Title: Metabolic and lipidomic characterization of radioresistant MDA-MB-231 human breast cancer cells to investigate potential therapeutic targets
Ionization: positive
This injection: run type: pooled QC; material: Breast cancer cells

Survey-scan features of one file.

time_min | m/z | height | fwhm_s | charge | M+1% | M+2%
0.27 | 790.3 | 2.2e4 | 7 | - | - | -
0.27 | 762.8 | 2.1e4 | 3 | 1 | 39 | -
0.27 | 814.9 | 2.0e4 | 7 | - | - | -
0.27 | 810.4 | 2.0e4 | 5 | - | - | -
0.27 | 986.3 | 1.7e4 | 11 | - | - | -
0.27 | 607.3 | 1.6e4 | 2 | - | - | -
0.28 | 759.7 | 2.5e4 | 5 | - | - | -
0.28 | 613.1 | 2.1e4 | 4 | - | - | -
0.28 | 766.6 | 1.9e4 | 1 | 1 | 59 | -
0.28 | 533.1 | 1.7e4 | 2 | - | - | -
0.28 | 730.5 | 1.6e4 | 4 | - | - | -
0.28 | 820.0 | 2.8e4 | 3 | - | - | -
0.28 | 562.8 | 2.4e4 | 2 | - | - | -
0.28 | 719.8 | 2.0e4 | 1 | - | - | -
0.28 | 835.1 | 1.8e4 | 2 | - | - | -
0.28 | 720.9 | 1.8e4 | 2 | - | - | -
0.28 | 670.9 | 1.7e4 | 8 | - | - | -
0.28 | 895.1 | 1.6e4 | 1 | - | - | -
0.28 | 831.8 | 1.5e4 | 1 | - | - | -
0.28 | 812.4 | 1.5e4 | 7 | - | - | -
0.28 | 578.3 | 2.8e4 | 6 | - | - | -
0.28 | 578.9 | 2.7e4 | 7 | - | - | -
0.28 | 822.7 | 2.3e4 | 8 | - | - | -
0.28 | 624.7 | 2.1e4 | 9 | - | - | -
0.28 | 944.0 | 1.7e4 | 4 | - | - | -
0.28 | 615.3 | 1.6e4 | 2 | - | - | -
0.28 | 825.0 | 2.1e4 | 13 | - | - | -
0.28 | 615.0 | 1.9e4 | 5 | 1 | 60 | -
0.28 | 721.2 | 1.9e4 | 8 | - | - | -
0.28 | 1008.4 | 1.8e4 | 1 | - | - | -
0.28 | 685.1 | 1.7e4 | 4 | - | - | -
0.28 | 641.0 | 1.7e4 | 15 | - | - | -
0.28 | 1042.8 | 1.6e4 | 4 | - | - | -
0.29 | 782.6 | 3.1e4 | 3 | - | - | -
0.29 | 820.6 | 2.6e4 | 8 | - | - | -
0.29 | 585.0 | 2.0e4 | 8 | - | - | -
0.29 | 795.8 | 1.7e4 | 6 | - | - | -
0.29 | 836.3 | 1.5e4 | 5 | 1 | 80 | -
0.29 | 1059.2 | 1.5e4 | 3 | - | - | -
0.29 | 840.8 | 1.5e4 | 4 | - | - | -
0.29 | 818.0 | 2.6e4 | 2 | - | - | -
0.29 | 1014.7 | 1.7e4 | 2 | - | - | -
0.29 | 752.3 | 1.5e4 | 4 | - | - | -
0.29 | 843.8 | 1.5e4 | 2 | - | - | -
0.29 | 815.9 | 2.1e4 | 3 | - | - | -
0.29 | 508.7 | 1.9e4 | 5 | - | - | -
0.29 | 747.6 | 1.8e4 | 4 | 1 | 68 | -
0.29 | 797.5 | 1.7e4 | 7 | - | - | -
0.29 | 562.4 | 1.6e4 | 2 | - | - | -
0.29 | 843.4 | 1.5e4 | 3 | - | - | -
0.29 | 532.2 | 2.9e4 | 3 | 1 | 44 | -
0.29 | 734.8 | 2.5e4 | 2 | - | - | -
0.29 | 772.5 | 1.7e4 | 7 | - | - | -
0.29 | 769.4 | 1.6e4 | 1 | - | - | -
0.29 | 1168.9 | 1.6e4 | 3 | 1 | 61 | -
0.29 | 719.5 | 1.5e4 | 3 | - | - | -
0.30 | 785.8 | 3.5e4 | 1 | - | - | -
0.30 | 825.2 | 2.2e4 | 2 | - | - | -
0.30 | 783.5 | 1.9e4 | 10 | - | - | -
0.30 | 791.9 | 1.7e4 | 1 | - | - | -
0.30 | 643.0 | 1.5e4 | 2 | - | - | -
0.30 | 598.6 | 1.5e4 | 7 | - | - | -
0.30 | 1009.2 | 3.5e4 | 4 | - | - | -
0.30 | 720.5 | 3.0e4 | 2 | - | - | -
0.30 | 1034.7 | 2.3e4 | 8 | - | - | -
0.30 | 834.1 | 2.3e4 | 2 | 1 | 77 | -
0.30 | 808.6 | 2.2e4 | 6 | - | - | -
0.30 | 816.2 | 2.2e4 | 4 | - | - | -
0.30 | 680.0 | 2.1e4 | 3 | 1 | 46 | -
0.30 | 798.8 | 2.1e4 | 4 | - | - | -
0.30 | 733.1 | 2.1e4 | 2 | - | - | -
0.30 | 831.6 | 2.0e4 | 7 | - | - | -
0.30 | 1034.1 | 1.9e4 | 7 | - | - | -
0.30 | 614.2 | 1.7e4 | 1 | - | - | -
0.30 | 537.2 | 1.7e4 | 4 | - | - | -
0.30 | 823.5 | 1.7e4 | 12 | - | - | -
0.30 | 769.3 | 1.6e4 | 5 | 1 | 79 | -
0.30 | 1045.7 | 1.6e4 | 2 | - | - | -
0.30 | 1085.9 | 1.6e4 | 2 | - | - | -
0.30 | 790.9 | 1.5e4 | 2 | - | - | -
0.30 | 632.9 | 1.5e4 | 7 | - | - | -
0.30 | 835.6 | 1.5e4 | 4 | 1 | 68 | -
0.30 | 817.0 | 3.1e4 | 5 | - | - | -
0.30 | 985.0 | 2.6e4 | 1 | 1 | 90 | -
0.30 | 895.9 | 2.4e4 | 1 | - | - | -
0.30 | 774.8 | 2.2e4 | 3 | - | - | -
0.30 | 793.4 | 2.2e4 | 1 | - | - | -
0.30 | 832.9 | 2.1e4 | 8 | - | - | -
0.30 | 825.7 | 2.1e4 | 1 | 1 | 63 | -
0.30 | 684.1 | 2.0e4 | 2 | - | - | -
0.30 | 706.5 | 2.0e4 | 5 | 1 | 66 | -
0.30 | 983.3 | 2.0e4 | 2 | 1 | 80 | -
0.30 | 522.8 | 1.9e4 | 3 | - | - | -
0.30 | 748.4 | 1.8e4 | 8 | 1 | 76 | -
0.30 | 809.2 | 1.8e4 | 6 | - | - | -
0.30 | 944.0 | 1.7e4 | 4 | - | - | -
0.30 | 763.2 | 1.6e4 | 6 | - | - | -
0.30 | 631.0 | 1.6e4 | 7 | - | - | -
0.30 | 813.7 | 1.6e4 | 2 | - | - | -
0.30 | 780.4 | 1.6e4 | 9 | - | - | -
0.30 | 520.7 | 1.6e4 | 2 | - | - | -
0.30 | 757.8 | 1.6e4 | 2 | - | - | -
0.30 | 799.9 | 2.8e4 | 3 | - | - | -
0.30 | 592.6 | 2.3e4 | 4 | - | - | -
0.30 | 814.5 | 2.2e4 | 2 | - | - | -
0.30 | 810.6 | 2.1e4 | 4 | 1 | 81 | -
0.30 | 834.6 | 1.8e4 | 6 | 1 | 69 | -
0.30 | 794.4 | 1.8e4 | 5 | - | - | -
0.30 | 1041.4 | 1.8e4 | 4 | 1 | 98 | -
0.30 | 812.0 | 1.8e4 | 6 | 1 | 81 | -
0.30 | 623.9 | 1.7e4 | 8 | - | - | -
0.30 | 504.6 | 1.7e4 | 1 | - | - | -
0.30 | 824.6 | 1.6e4 | 1 | - | - | -
0.30 | 795.4 | 1.5e4 | 2 | - | - | -
0.30 | 1071.2 | 1.5e4 | 4 | - | - | -
0.30 | 744.4 | 1.5e4 | 6 | - | - | -
0.30 | 841.7 | 1.5e4 | 2 | - | - | -
0.30 | 1168.4 | 2.7e4 | 1 | - | - | -
0.30 | 1013.9 | 2.3e4 | 2 | 1 | 67 | -
0.30 | 746.7 | 2.1e4 | 2 | - | - | -
0.30 | 833.2 | 1.9e4 | 5 | - | - | -
0.30 | 1041.3 | 1.9e4 | 9 | - | - | -
0.30 | 1008.0 | 1.9e4 | 1 | - | - | -
0.30 | 1034.5 | 1.8e4 | 2 | - | - | -
0.30 | 798.3 | 1.8e4 | 2 | - | - | -
0.30 | 797.0 | 1.7e4 | 1 | - | - | -
0.30 | 1029.0 | 1.6e4 | 2 | - | - | -
0.30 | 1008.5 | 1.6e4 | 1 | - | - | -
0.30 | 627.3 | 1.5e4 | 2 | - | - | -
0.31 | 833.5 | 1.9e4 | 2 | - | - | -
0.31 | 796.7 | 1.9e4 | 4 | - | - | -
0.31 | 677.4 | 1.5e4 | 3 | - | - | -
0.31 | 1038.7 | 1.5e4 | 4 | 1 | 96 | -
0.31 | 829.3 | 1.5e4 | 1 | - | - | -
0.31 | 772.8 | 1.6e4 | 5 | - | - | -
0.31 | 592.9 | 2.8e4 | 10 | - | - | -
0.31 | 508.6 | 2.3e4 | 2 | - | - | -
0.31 | 624.6 | 1.8e4 | 1 | - | - | -
0.31 | 817.2 | 2.6e4 | 2 | - | - | -
0.31 | 985.3 | 2.0e4 | 11 | - | - | -
0.31 | 686.1 | 1.7e4 | 7 | - | - | -
0.31 | 762.6 | 2.2e4 | 2 | - | - | -
0.31 | 798.5 | 2.1e4 | 10 | - | - | -
0.31 | 703.5 | 2.0e4 | 8 | - | - | -
0.31 | 576.5 | 1.9e4 | 1 | - | - | -
0.31 | 687.2 | 1.7e4 | 13 | - | - | -
0.31 | 523.4 | 1.5e4 | 1 | - | - | -
0.31 | 735.6 | 1.5e4 | 2 | - | - | -
0.31 | 1031.4 | 1.5e4 | 3 | - | - | -
0.32 | 759.6 | 2.5e4 | 3 | - | - | -
0.32 | 1033.1 | 1.5e4 | 6 | - | - | -
0.32 | 732.2 | 3.5e4 | 1 | - | - | -
0.32 | 833.1 | 2.1e4 | 1 | - | - | -
0.32 | 776.5 | 1.6e4 | 6 | - | - | -
0.32 | 613.0 | 1.5e4 | 3 | - | - | -
0.32 | 670.1 | 1.5e4 | 2 | - | - | -
0.32 | 610.1 | 2.7e4 | 5 | - | - | -
0.32 | 592.9 | 2.5e4 | 7 | - | - | -
0.32 | 611.9 | 2.2e4 | 14 | - | - | -
0.32 | 720.9 | 1.7e4 | 2 | - | - | -
0.32 | 782.4 | 2.4e4 | 1 | - | - | -
0.32 | 613.9 | 1.6e4 | 4 | - | - | -
0.32 | 596.9 | 1.5e4 | 3 | - | - | -
0.32 | 703.0 | 1.5e4 | 5 | - | - | -
0.32 | 1040.3 | 1.5e4 | 2 | - | - | -
0.32 | 608.8 | 3.4e4 | 15 | - | - | -
0.32 | 811.4 | 1.6e4 | 2 | - | - | -
0.33 | 624.9 | 2.0e4 | 5 | - | - | -
0.33 | 592.1 | 1.9e4 | 4 | - | - | -
0.33 | 1042.8 | 1.6e4 | 2 | - | - | -
0.33 | 1028.3 | 1.5e4 | 2 | - | - | -
0.33 | 1033.5 | 1.5e4 | 12 | - | - | -
0.33 | 762.0 | 3.1e4 | 2 | - | - | -
0.33 | 897.2 | 2.1e4 | 2 | - | - | -
0.33 | 828.7 | 1.5e4 | 2 | - | - | -
0.33 | 562.7 | 2.3e4 | 1 | - | - | -
0.33 | 840.9 | 1.7e4 | 2 | - | - | -
0.33 | 764.4 | 1.6e4 | 3 | - | - | -
0.33 | 683.7 | 1.5e4 | 2 | - | - | -
0.33 | 592.2 | 2.2e4 | 5 | - | - | -
0.33 | 773.4 | 1.6e4 | 3 | - | - | -
0.33 | 778.3 | 1.6e4 | 5 | - | - | -
0.34 | 754.5 | 1.5e4 | 7 | - | - | -
0.34 | 563.9 | 1.5e4 | 1 | - | - | -
0.34 | 768.4 | 2.2e4 | 6 | 1 | 56 | -
0.34 | 748.4 | 2.1e4 | 2 | - | - | -
0.34 | 706.5 | 2.0e4 | 4 | - | - | -
0.34 | 774.4 | 1.6e4 | 3 | - | - | -
0.34 | 623.5 | 1.5e4 | 3 | - | - | -
0.34 | 762.6 | 2.6e4 | 3 | - | - | -
0.34 | 814.9 | 2.3e4 | 3 | - | - | -
0.34 | 608.3 | 2.0e4 | 4 | - | - | -
0.34 | 611.7 | 1.9e4 | 10 | - | - | -
0.34 | 606.7 | 1.8e4 | 8 | - | - | -
0.34 | 1008.4 | 1.6e4 | 6 | - | - | -
0.34 | 735.3 | 1.6e4 | 5 | - | - | -
0.34 | 1071.0 | 1.5e4 | 2 | - | - | -
0.34 | 784.7 | 3.2e4 | 5 | - | - | -
0.34 | 718.5 | 2.3e4 | 11 | 1 | 67 | -
0.34 | 508.6 | 2.2e4 | 6 | 1 | 37 | -
0.34 | 626.9 | 2.1e4 | 13 | - | - | -
0.34 | 810.5 | 2.1e4 | 2 | - | - | -
0.34 | 576.3 | 2.0e4 | 7 | - | - | -
0.34 | 1039.6 | 1.9e4 | 5 | - | - | -
0.34 | 626.8 | 1.8e4 | 7 | - | - | -
0.34 | 744.4 | 1.6e4 | 7 | - | - | -
0.34 | 825.3 | 1.5e4 | 3 | - | - | -
0.35 | 734.7 | 3.2e4 | 2 | 1 | 46 | -
0.35 | 610.6 | 2.9e4 | 4 | - | - | -
0.35 | 814.5 | 2.6e4 | 4 | - | - | -
0.35 | 823.0 | 2.5e4 | 2 | - | - | -
0.35 | 816.4 | 2.4e4 | 6 | - | - | -
0.35 | 796.4 | 2.2e4 | 11 | - | - | -
0.35 | 806.2 | 2.1e4 | 8 | - | - | -
0.35 | 1037.3 | 2.0e4 | 5 | - | - | -
0.35 | 532.3 | 1.9e4 | 1 | - | - | -
0.35 | 833.2 | 1.9e4 | 2 | - | - | -
0.35 | 986.5 | 1.9e4 | 6 | - | - | -
0.35 | 642.2 | 1.8e4 | 10 | - | - | -
0.35 | 1055.3 | 1.8e4 | 4 | - | - | -
0.35 | 826.0 | 1.8e4 | 4 | - | - | -
0.35 | 896.9 | 1.7e4 | 4 | - | - | -
0.35 | 730.3 | 1.7e4 | 2 | - | - | -
0.35 | 780.4 | 1.6e4 | 5 | - | - | -
0.35 | 591.1 | 1.6e4 | 4 | - | - | -
0.35 | 1044.9 | 1.5e4 | 2 | - | - | -
0.35 | 781.6 | 1.5e4 | 1 | - | - | -
0.35 | 1023.4 | 1.5e4 | 1 | - | - | -
0.35 | 671.0 | 1.5e4 | 3 | - | - | -
0.35 | 687.9 | 1.5e4 | 7 | - | - | -
0.35 | 611.2 | 2.6e4 | 1 | 1 | 60 | -
0.35 | 734.5 | 2.5e4 | 13 | 1 | 57 | -
0.35 | 1008.7 | 2.1e4 | 2 | - | - | -
0.35 | 783.0 | 2.0e4 | 3 | - | - | -
0.35 | 504.5 | 1.8e4 | 3 | - | - | -
0.35 | 585.3 | 1.8e4 | 2 | - | - | -
0.35 | 831.9 | 1.5e4 | 6 | - | - | -
0.35 | 768.8 | 1.5e4 | 3 | - | - | -
0.35 | 633.0 | 1.5e4 | 11 | - | - | -
0.35 | 782.5 | 3.4e4 | 10 | - | - | -
0.35 | 733.6 | 3.1e4 | 5 | - | - | -
0.35 | 1036.0 | 2.8e4 | 6 | 1 | 90 | -
0.35 | 1014.4 | 2.7e4 | 1 | - | - | -
0.35 | 614.8 | 2.5e4 | 4 | - | - | -
0.35 | 577.8 | 2.3e4 | 6 | - | - | -
0.35 | 794.6 | 2.1e4 | 2 | 1 | 80 | -
0.35 | 594.2 | 2.1e4 | 6 | - | - | -
0.35 | 734.1 | 2.0e4 | 2 | - | - | -
0.35 | 792.5 | 2.0e4 | 7 | 1 | 62 | -
0.35 | 624.9 | 2.0e4 | 8 | - | - | -
0.35 | 1117.4 | 1.9e4 | 2 | - | - | -
0.35 | 798.2 | 1.7e4 | 6 | - | - | -
0.35 | 626.0 | 1.7e4 | 14 | - | - | -
0.35 | 1039.4 | 1.6e4 | 6 | - | - | -
0.35 | 812.4 | 1.6e4 | 6 | - | - | -
0.35 | 522.3 | 1.6e4 | 7 | - | - | -
0.35 | 808.5 | 2.8e4 | 6 | 1 | 57 | -
0.35 | 1035.2 | 2.4e4 | 12 | 1 | 86 | -
0.35 | 1035.1 | 2.3e4 | 10 | 1 | 89 | -
0.35 | 810.6 | 2.2e4 | 5 | - | - | -
0.35 | 612.9 | 2.0e4 | 15 | - | - | -
0.35 | 640.7 | 1.8e4 | 4 | - | - | -
0.35 | 531.7 | 1.7e4 | 3 | - | - | -
0.35 | 522.3 | 1.6e4 | 11 | - | - | -
0.35 | 730.5 | 1.6e4 | 9 | 1 | 75 | -
0.35 | 1056.4 | 1.6e4 | 8 | 1 | 72 | -
0.35 | 1089.3 | 1.5e4 | 1 | - | - | -
0.35 | 632.7 | 1.5e4 | 3 | - | - | -
0.35 | 1097.3 | 1.5e4 | 1 | - | - | -
0.35 | 758.5 | 3.4e4 | 8 | - | - | -
0.35 | 594.7 | 3.3e4 | 14 | - | - | -
0.35 | 532.1 | 3.0e4 | 3 | 1 | 55 | -
0.35 | 895.6 | 2.8e4 | 9 | 1 | 58 | -
0.35 | 1035.5 | 2.5e4 | 1 | - | - | -
0.35 | 744.6 | 2.5e4 | 1 | - | - | -
0.35 | 615.2 | 2.0e4 | 2 | - | - | -
0.35 | 747.6 | 2.0e4 | 3 | - | - | -
0.35 | 704.6 | 1.8e4 | 3 | 1 | 72 | -
0.35 | 721.3 | 1.8e4 | 6 | - | - | -
0.35 | 1156.2 | 1.7e4 | 1 | - | - | -
0.35 | 813.2 | 1.6e4 | 10 | - | - | -
0.35 | 480.6 | 1.6e4 | 3 | - | - | -
0.35 | 600.7 | 1.6e4 | 7 | - | - | -
0.36 | 785.7 | 3.3e4 | 2 | - | - | -
0.36 | 1036.3 | 2.8e4 | 2 | - | - | -
0.36 | 806.5 | 2.2e4 | 7 | - | - | -
0.36 | 1169.2 | 1.8e4 | 7 | - | - | -
0.36 | 985.8 | 1.7e4 | 2 | 1 | 79 | -
0.36 | 508.4 | 1.7e4 | 1 | - | - | -
0.36 | 565.1 | 1.6e4 | 9 | - | - | -
0.36 | 679.4 | 1.6e4 | 2 | - | - | -
0.36 | 780.5 | 1.6e4 | 6 | - | - | -
0.36 | 687.5 | 1.6e4 | 8 | - | - | -
0.36 | 535.0 | 1.5e4 | 1 | - | - | -
0.36 | 816.9 | 3.2e4 | 13 | 1 | 75 | -
0.36 | 611.0 | 2.9e4 | 5 | - | - | -
0.36 | 805.1 | 2.6e4 | 9 | - | - | -
0.36 | 815.2 | 1.9e4 | 5 | - | - | -
0.36 | 797.1 | 1.8e4 | 1 | - | - | -
0.36 | 616.9 | 1.7e4 | 9 | - | - | -
0.36 | 721.4 | 1.7e4 | 7 | - | - | -
0.36 | 745.9 | 1.6e4 | 1 | - | - | -
0.36 | 685.1 | 1.6e4 | 6 | - | - | -
0.36 | 777.4 | 1.6e4 | 2 | - | - | -
0.36 | 703.8 | 1.5e4 | 2 | - | - | -
0.36 | 563.1 | 3.3e4 | 5 | 1 | 53 | -
0.36 | 683.9 | 1.8e4 | 1 | - | - | -
0.36 | 811.8 | 1.6e4 | 3 | - | - | -
0.36 | 1168.3 | 1.9e4 | 7 | - | - | -
0.36 | 784.0 | 1.7e4 | 2 | - | - | -
0.36 | 706.5 | 1.7e4 | 6 | - | - | -
0.36 | 821.4 | 2.4e4 | 2 | - | - | -
0.36 | 983.2 | 1.5e4 | 3 | - | - | -
0.37 | 576.2 | 2.2e4 | 11 | - | - | -
0.37 | 832.1 | 2.1e4 | 9 | - | - | -
0.37 | 626.0 | 1.9e4 | 4 | - | - | -
0.37 | 814.7 | 1.9e4 | 1 | - | - | -
0.37 | 598.4 | 1.7e4 | 8 | 1 | 49 | -
0.37 | 595.0 | 3.1e4 | 4 | - | - | -
0.37 | 828.2 | 1.8e4 | 4 | - | - | -
0.37 | 1053.5 | 1.7e4 | 3 | - | - | -
0.37 | 532.1 | 2.4e4 | 4 | - | - | -
0.37 | 522.5 | 2.1e4 | 9 | - | - | -
0.37 | 985.5 | 2.0e4 | 1 | - | - | -
0.37 | 1037.3 | 1.9e4 | 12 | - | - | -
0.37 | 808.2 | 1.6e4 | 1 | - | - | -
0.37 | 578.7 | 3.1e4 | 8 | - | - | -
0.37 | 895.0 | 2.1e4 | 5 | - | - | -
0.37 | 836.2 | 1.5e4 | 7 | - | - | -
0.38 | 806.5 | 1.5e4 | 4 | - | - | -
0.38 | 746.6 | 2.9e4 | 4 | - | - | -
0.38 | 585.2 | 1.8e4 | 2 | - | - | -
0.38 | 812.6 | 1.7e4 | 5 | - | - | -
0.38 | 685.0 | 1.6e4 | 7 | - | - | -
0.38 | 800.0 | 2.6e4 | 3 | - | - | -
0.38 | 677.0 | 1.8e4 | 4 | - | - | -
0.38 | 932.3 | 1.5e4 | 1 | - | - | -
0.38 | 609.9 | 2.6e4 | 4 | - | - | -
0.38 | 832.8 | 2.2e4 | 5 | - | - | -
0.38 | 537.0 | 1.8e4 | 8 | - | - | -
0.38 | 607.3 | 1.7e4 | 1 | - | - | -
0.38 | 686.1 | 1.6e4 | 7 | - | - | -
0.38 | 610.6 | 3.3e4 | 12 | - | - | -
0.38 | 578.7 | 2.9e4 | 11 | 1 | 51 | -
0.38 | 817.7 | 1.9e4 | 4 | - | - | -
0.38 | 531.8 | 1.8e4 | 1 | - | - | -
0.38 | 625.7 | 1.6e4 | 2 | - | - | -
0.38 | 1070.9 | 1.5e4 | 3 | - | - | -
0.39 | 614.9 | 2.2e4 | 7 | - | - | -
0.39 | 703.5 | 1.9e4 | 8 | - | - | -
0.39 | 827.3 | 1.7e4 | 5 | - | - | -
0.39 | 830.0 | 1.5e4 | 1 | - | - | -
0.39 | 776.8 | 1.8e4 | 12 | - | - | -
0.39 | 612.2 | 1.8e4 | 1 | - | - | -
0.39 | 719.4 | 1.5e4 | 6 | - | - | -
0.39 | 785.6 | 2.1e4 | 1 | - | - | -
0.39 | 784.1 | 2.1e4 | 3 | - | - | -
0.39 | 616.4 | 1.7e4 | 7 | - | - | -
0.39 | 828.4 | 1.6e4 | 4 | - | - | -
0.39 | 580.9 | 1.5e4 | 3 | - | - | -
0.39 | 687.6 | 1.5e4 | 18 | - | - | -
0.39 | 610.0 | 2.9e4 | 5 | - | - | -
0.39 | 769.4 | 1.6e4 | 4 | - | - | -
0.39 | 833.3 | 1.5e4 | 5 | - | - | -
0.39 | 610.6 | 3.2e4 | 2 | - | - | -
0.39 | 985.3 | 2.0e4 | 8 | - | - | -
0.39 | 796.4 | 2.0e4 | 3 | - | - | -
0.39 | 813.4 | 1.9e4 | 9 | - | - | -
0.39 | 796.7 | 1.8e4 | 8 | - | - | -
0.39 | 575.9 | 1.6e4 | 7 | - | - | -
0.39 | 585.4 | 1.5e4 | 2 | - | - | -
0.39 | 744.5 | 1.5e4 | 3 | - | - | -
0.39 | 598.9 | 1.5e4 | 13 | - | - | -
0.40 | 789.7 | 2.5e4 | 5 | - | - | -
0.40 | 1034.6 | 1.9e4 | 4 | - | - | -
0.40 | 809.3 | 1.8e4 | 4 | 1 | 75 | -
0.40 | 1040.4 | 1.8e4 | 6 | - | - | -
0.40 | 608.0 | 2.2e4 | 10 | - | - | -
0.40 | 782.3 | 2.0e4 | 2 | - | - | -
0.40 | 593.7 | 1.7e4 | 4 | - | - | -
0.40 | 607.3 | 1.6e4 | 2 | - | - | -
0.40 | 612.7 | 1.6e4 | 3 | - | - | -
0.40 | 1062.1 | 1.6e4 | 3 | 1 | 57 | -
0.40 | 843.2 | 1.5e4 | 2 | - | - | -
0.40 | 758.6 | 3.4e4 | 10 | - | - | -
0.40 | 768.4 | 2.2e4 | 9 | - | - | -
0.40 | 734.2 | 2.2e4 | 4 | 1 | 67 | -
0.40 | 1036.2 | 1.8e4 | 9 | - | - | -
0.40 | 1015.5 | 1.6e4 | 2 | - | - | -
0.40 | 680.0 | 1.5e4 | 7 | - | - | -
0.40 | 763.1 | 1.5e4 | 2 | - | - | -
0.40 | 718.4 | 2.7e4 | 4 | 1 | 59 | -
0.40 | 594.2 | 2.5e4 | 7 | - | - | -
0.40 | 831.8 | 2.0e4 | 7 | - | - | -
0.40 | 795.5 | 2.0e4 | 1 | - | - | -
0.40 | 585.0 | 1.9e4 | 13 | - | - | -
0.40 | 1033.6 | 1.8e4 | 4 | - | - | -
0.40 | 773.4 | 1.7e4 | 2 | - | - | -
0.40 | 575.8 | 1.7e4 | 5 | - | - | -
0.40 | 1074.4 | 1.5e4 | 2 | - | - | -
